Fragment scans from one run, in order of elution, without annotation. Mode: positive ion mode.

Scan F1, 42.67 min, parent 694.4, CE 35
679.7 52
676.7 114
675.5 62
666.6 50
662.2 450
661.1 51
659.2 148
656.3 47
644.5 49
631.3 64
630.2 115
625.7 68
609.2 999
558.0 74
540.5 79
515.3 145
514.6 283
497.3 66
454.0 95
416.2 59
353.3 765
352.6 49
335.2 198
306.3 63
261.1 222
243.7 47
243.0 59
235.7 38

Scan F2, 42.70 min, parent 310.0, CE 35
282.0 999
267.9 538
247.1 87
246.1 603
245.1 47
244.1 276
240.0 25
225.0 24
211.2 33
210.1 28
209.1 66
208.1 41
204.1 184
202.0 90
180.0 22
177.1 54
174.9 27

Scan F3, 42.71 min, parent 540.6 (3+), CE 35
1165.7 52
808.4 127
745.6 53
737.0 60
736.3 999
719.4 68
529.6 54
525.4 94
524.5 146
523.1 449
519.8 66
512.5 139
510.0 129
505.8 56
497.5 54
491.3 224
484.6 95
483.0 377
478.2 53
472.7 58
457.3 56
453.7 99
440.4 184
422.2 59
405.1 117
400.7 53
359.3 73
327.3 198

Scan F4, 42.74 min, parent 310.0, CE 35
282.0 999
267.9 572
247.1 85
246.1 586
245.2 74
244.0 299
239.9 29
225.0 21
211.1 33
210.1 32
209.1 62
208.1 50
204.0 201
202.0 93
180.0 24
177.1 68
175.1 22

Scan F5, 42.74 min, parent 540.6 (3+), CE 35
736.4 999
735.6 131
728.1 137
680.0 80
667.1 98
531.7 110
531.0 199
525.6 245
524.4 104
523.3 209
512.3 150
511.3 87
496.8 183
494.9 96
493.9 92
484.9 100
483.9 108
482.9 250
482.0 107
472.6 230
449.4 81
440.3 189
405.1 279
347.2 107
344.9 77
333.5 159
327.2 393
183.5 85

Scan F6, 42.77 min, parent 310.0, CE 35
282.0 999
267.9 489
247.1 78
246.0 566
245.3 72
244.0 292
240.0 22
225.1 24
211.1 26
210.2 24
209.1 53
208.0 50
204.0 181
202.0 100
180.1 24
177.1 58
175.0 32

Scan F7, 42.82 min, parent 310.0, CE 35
282.0 999
268.0 555
247.1 87
246.1 566
245.3 80
244.1 286
240.0 28
224.9 22
211.2 24
210.2 25
209.1 61
208.1 40
204.0 202
202.0 89
180.1 28
177.1 55
175.1 31

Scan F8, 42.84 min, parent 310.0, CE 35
282.0 999
267.9 505
247.1 84
246.1 550
245.2 64
244.1 283
240.0 23
224.9 20
211.1 28
210.1 31
209.1 58
208.1 56
204.0 191
202.0 88
180.1 22
177.1 56
175.0 28

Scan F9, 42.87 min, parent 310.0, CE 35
282.0 999
268.0 534
247.0 76
246.0 589
245.2 71
244.0 284
211.2 29
210.1 33
209.1 57
208.1 46
204.0 182
202.0 93
180.2 24
177.1 53
175.0 28

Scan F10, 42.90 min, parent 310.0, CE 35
282.0 999
267.9 511
247.1 85
246.1 586
245.1 59
244.1 291
240.1 29
225.0 21
211.1 31
210.1 30
209.1 63
208.1 55
204.0 190
202.0 90
177.0 57
175.0 25

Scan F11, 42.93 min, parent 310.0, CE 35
282.0 999
267.9 549
247.2 87
246.1 544
245.2 70
244.1 265
239.9 34
225.0 22
211.2 35
210.1 29
209.1 53
208.1 46
204.0 202
202.0 100
180.1 25
177.0 50
175.1 27

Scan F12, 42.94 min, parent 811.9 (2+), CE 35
1223.5 34
1222.6 55
1167.6 27
1166.5 84
1165.5 133
1164.5 49
1067.5 30
1066.5 48
1065.5 26
995.5 21
802.3 61
794.5 42
793.7 52
789.5 29
788.7 172
738.0 134
737.0 999
728.2 48
723.1 143
681.0 251
680.2 271
671.9 20
667.0 70
666.2 66

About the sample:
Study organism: Hevea brasiliensis
MS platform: LTQ-FT (Thermo Fisher Scientific)
This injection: isolate: KDRI2022_MSR1_SSP002; organism: Hevea brasiliensis; tissue: leaf
Title: Hevea brasiliensis leaf metabolite analysis
